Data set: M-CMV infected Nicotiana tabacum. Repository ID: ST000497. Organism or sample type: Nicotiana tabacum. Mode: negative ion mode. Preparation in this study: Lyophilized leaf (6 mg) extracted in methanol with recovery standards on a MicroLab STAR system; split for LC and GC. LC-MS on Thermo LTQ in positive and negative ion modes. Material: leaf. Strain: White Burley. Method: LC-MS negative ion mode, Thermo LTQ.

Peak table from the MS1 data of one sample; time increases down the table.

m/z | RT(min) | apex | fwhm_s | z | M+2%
471.4 | 4.09 | 2.4e3 | 4 | - | -
715.1 | 4.09 | 2.0e3 | 4 | 1 | -
272.3 | 4.09 | 1.4e3 | 2 | - | -
473.4 | 4.09 | 9.7e2 | 12 | - | -
156.2 | 4.09 | 6.0e2 | 3 | - | -
355.2 | 4.09 | 5.4e2 | 10 | - | -
514.4 | 4.09 | 5.3e2 | 21 | - | -
379.2 | 4.09 | 5.3e2 | 7 | - | -
612.7 | 4.09 | 5.2e2 | 11 | - | -
384.3 | 4.09 | 5.1e2 | 3 | - | -
335.0 | 4.10 | 7.8e2 | 12 | - | -
737.2 | 4.10 | 6.5e2 | 7 | - | -
286.6 | 4.10 | 6.1e2 | 6 | - | -
483.3 | 4.10 | 5.2e2 | 7 | - | -
90.2 | 4.10 | 1.8e3 | 11 | - | -
836.3 | 4.10 | 1.6e3 | 4 | - | -
251.1 | 4.10 | 1.1e3 | 7 | - | -
565.1 | 4.10 | 8.0e2 | 4 | - | -
443.3 | 4.10 | 6.4e2 | 4 | - | -
425.4 | 4.10 | 5.4e2 | 4 | - | -
294.2 | 4.11 | 2.4e3 | 2 | 1 | -
401.2 | 4.11 | 8.8e2 | 5 | - | -
874.8 | 4.11 | 8.3e2 | 3 | - | -
691.2 | 4.11 | 6.1e2 | 4 | - | -
287.2 | 4.11 | 5.8e2 | 7 | - | -
521.1 | 4.12 | 3.0e3 | 2 | 1 | -
587.1 | 4.12 | 1.3e3 | 2 | 1 | 30
851.5 | 4.12 | 1.2e3 | 4 | - | -
345.4 | 4.12 | 1.1e3 | 3 | - | -
312.7 | 4.12 | 8.2e2 | 3 | - | -
493.4 | 4.12 | 7.4e2 | 7 | - | -
377.2 | 4.12 | 5.9e2 | 10 | - | -
394.7 | 4.12 | 5.3e2 | 2 | - | -
461.3 | 4.12 | 5.1e2 | 4 | - | -
278.5 | 4.12 | 5.1e2 | 3 | - | -
712.5 | 4.13 | 9.5e2 | 5 | - | -
637.4 | 4.13 | 5.6e2 | 8 | - | -
447.3 | 4.14 | 2.8e3 | 2 | 1 | -
263.2 | 4.14 | 1.7e3 | 3 | - | -
311.3 | 4.14 | 1.4e3 | 2 | - | -
615.5 | 4.14 | 9.3e2 | 3 | - | -
110.1 | 4.14 | 7.8e2 | 14 | - | -
545.4 | 4.14 | 7.6e2 | 6 | - | -
218.2 | 4.14 | 7.2e2 | 2 | - | -
538.3 | 4.14 | 6.5e2 | 2 | - | -
872.6 | 4.14 | 5.5e2 | 5 | - | -
472.5 | 4.15 | 4.2e3 | 3 | - | -
317.3 | 4.15 | 3.2e3 | 2 | - | -
241.2 | 4.15 | 2.4e3 | 5 | - | -
733.2 | 4.15 | 2.1e3 | 2 | 1 | -
850.4 | 4.15 | 1.7e3 | 2 | - | -
518.3 | 4.15 | 1.1e3 | 4 | - | -
568.6 | 4.15 | 9.8e2 | 4 | - | -
359.4 | 4.15 | 9.4e2 | 5 | - | -
259.0 | 4.15 | 8.9e2 | 2 | - | -
437.2 | 4.15 | 8.7e2 | 3 | - | -
625.2 | 4.15 | 6.6e2 | 6 | - | -
520.5 | 4.15 | 6.3e2 | 5 | - | -
840.1 | 4.15 | 6.0e2 | 2 | - | -
316.3 | 4.15 | 5.6e2 | 8 | - | -
853.5 | 4.15 | 5.3e2 | 7 | - | -
367.3 | 4.15 | 1.6e3 | 2 | - | -
449.3 | 4.15 | 1.5e3 | 3 | - | -
843.4 | 4.15 | 1.1e3 | 2 | 1 | -
663.5 | 4.15 | 6.8e2 | 2 | - | -
677.4 | 4.16 | 4.4e3 | 1 | 1 | 24
365.1 | 4.16 | 4.4e3 | 2 | 1 | -
390.2 | 4.16 | 2.5e3 | 3 | - | -
675.4 | 4.16 | 6.3e2 | 4 | - | -
654.2 | 4.17 | 4.4e3 | 4 | - | -
154.2 | 4.17 | 2.9e3 | 4 | - | -
297.4 | 4.17 | 2.7e3 | 2 | - | -
676.7 | 4.17 | 1.8e3 | 2 | - | -
459.4 | 4.17 | 1.7e3 | 3 | - | -
296.4 | 4.17 | 1.2e3 | 4 | - | -
699.5 | 4.17 | 1.1e3 | 2 | - | -
715.3 | 4.17 | 9.1e2 | 4 | - | -
389.0 | 4.17 | 8.0e2 | 8 | - | -
561.3 | 4.17 | 8.0e2 | 2 | - | -
598.5 | 4.17 | 6.3e2 | 3 | - | -
705.3 | 4.17 | 7.6e2 | 5 | - | -
714.6 | 4.17 | 7.4e2 | 2 | - | -
690.6 | 4.17 | 6.6e2 | 4 | - | -
495.1 | 4.17 | 5.9e2 | 7 | - | -
641.5 | 4.17 | 5.8e2 | 3 | - | -
387.3 | 4.17 | 5.3e2 | 5 | - | -
386.2 | 4.17 | 5.3e2 | 4 | - | -
489.4 | 4.18 | 2.9e3 | 2 | 1 | -
529.1 | 4.18 | 2.5e3 | 3 | 1 | 26
541.4 | 4.18 | 1.4e3 | 4 | 1 | -
835.3 | 4.18 | 1.3e3 | 3 | - | -
106.3 | 4.18 | 1.2e3 | 6 | - | -
543.2 | 4.18 | 7.9e2 | 4 | - | -
731.6 | 4.18 | 6.2e2 | 7 | - | -
728.7 | 4.18 | 5.3e2 | 2 | - | -
469.2 | 4.18 | 5.1e2 | 4 | - | -
336.2 | 4.19 | 2.4e3 | 2 | - | -
323.3 | 4.19 | 2.4e3 | 2 | 1 | -
281.2 | 4.19 | 1.8e3 | 2 | - | -
275.2 | 4.19 | 1.2e3 | 2 | - | -
